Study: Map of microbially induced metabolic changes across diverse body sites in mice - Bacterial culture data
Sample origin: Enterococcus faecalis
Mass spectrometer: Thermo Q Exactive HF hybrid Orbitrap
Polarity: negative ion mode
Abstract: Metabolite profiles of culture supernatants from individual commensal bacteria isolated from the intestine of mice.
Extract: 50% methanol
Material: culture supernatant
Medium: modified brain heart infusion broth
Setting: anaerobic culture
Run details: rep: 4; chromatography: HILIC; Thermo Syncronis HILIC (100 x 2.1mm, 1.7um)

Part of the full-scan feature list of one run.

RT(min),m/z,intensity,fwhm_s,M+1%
0.98,155.865,2.4e4,9,-
0.98,124.040,2.2e4,5,-
0.98,194.905,2.1e4,12,-
0.98,155.011,1.6e4,5,-
0.98,245.896,1.3e4,5,-
0.98,255.821,1.2e4,13,-
0.99,153.868,4.0e4,9,-
0.99,135.894,3.4e4,39,-
0.99,137.024,3.2e4,6,-
0.99,201.956,2.9e4,6,-
0.99,146.927,2.3e4,11,-
0.99,71.014,2.0e4,5,-
0.99,271.129,1.4e4,17,-
0.99,132.900,1.4e4,36,-
0.99,163.897,1.3e4,31,-
0.99,197.021,1.2e4,6,-
1.01,253.049,9.9e4,11,13
1.02,110.998,1.3e4,5,-
1.03,118.926,1.2e4,14,-
1.04,118.004,5.6e4,7,-
1.04,189.949,1.4e4,6,-
1.04,93.009,1.3e4,11,-
1.06,157.011,4.6e4,8,-
1.06,143.951,1.9e4,7,-
1.06,146.927,1.7e4,3,-
1.07,203.001,4.4e4,7,7
1.07,59.013,2.4e4,5,-
1.07,111.041,1.5e4,11,-
1.07,172.946,1.4e4,8,-
1.08,188.985,6.2e4,6,5
1.08,155.873,5.2e4,11,-
1.08,169.833,4.9e4,17,-
1.08,169.834,2.1e4,15,-
1.08,157.871,2.1e4,8,-
1.08,157.871,1.6e4,10,-
1.08,226.801,1.2e4,14,-
1.09,167.836,5.8e4,19,-
1.09,359.032,1.5e4,6,17
1.09,259.107,1.3e4,6,-
1.11,179.055,9.5e4,9,5
1.11,142.087,6.2e4,11,7
1.11,115.040,2.7e4,9,8
1.11,133.050,1.7e4,9,-
1.11,215.972,1.7e4,8,-
1.11,247.808,1.5e4,13,-
1.11,112.016,1.4e4,11,-
1.12,186.113,2.5e4,8,-
1.12,73.029,1.9e4,9,-
1.13,110.998,1.3e4,6,-
1.14,90.009,6.0e4,5,-
1.14,428.184,5.0e4,11,21
1.16,83.025,2.9e4,3,-
1.16,100.926,2.6e4,16,-
1.17,94.004,5.9e4,11,-
1.17,102.985,3.9e4,5,-
1.17,84.009,3.1e4,10,-
1.17,146.927,2.1e4,10,-
1.17,257.113,1.3e4,9,16
1.18,440.968,1.2e4,8,21
1.21,131.034,6.6e4,11,5
1.21,257.077,1.8e4,13,-
1.22,143.034,2.2e4,8,-
1.22,151.947,1.3e4,24,-
1.25,269.044,2.3e4,6,-
1.26,83.025,5.1e4,7,-
1.30,111.008,1.3e4,5,-
1.31,84.009,3.5e4,8,-
1.32,111.045,1.2e4,10,-
1.33,254.009,1.8e4,6,-
1.33,285.947,1.1e4,6,-
1.36,84.009,3.5e4,4,-
1.36,108.045,3.3e4,6,-
1.40,100.926,2.4e4,5,-
1.40,202.907,1.6e4,17,-
1.41,328.808,4.2e4,24,-
1.42,310.840,1.9e4,20,-
1.42,139.944,1.8e4,20,-
1.42,212.936,1.5e4,20,-
1.45,83.025,5.0e4,11,-
1.45,95.025,2.7e4,21,-
1.46,184.934,1.2e4,20,-
1.46,244.849,1.1e4,6,-
1.47,257.970,1.2e4,7,-
1.48,100.914,6.7e4,2,-
1.48,146.927,3.8e4,15,-
1.48,226.032,1.1e4,7,-
1.48,84.990,1.1e4,21,-
1.50,100.952,6.3e4,3,13
1.50,185.962,2.2e4,3,-
1.50,247.962,1.9e4,5,-
1.50,215.001,1.2e4,8,-
1.50,140.017,1.1e4,6,-
1.51,61.988,9.2e4,3,-
1.51,142.032,8.0e4,5,4
1.51,172.061,3.5e4,8,-
1.51,144.955,2.6e4,3,-
1.51,142.087,2.1e4,9,-
1.51,100.926,1.8e4,5,-
1.51,184.006,1.7e4,5,-
1.51,128.071,1.4e4,7,-
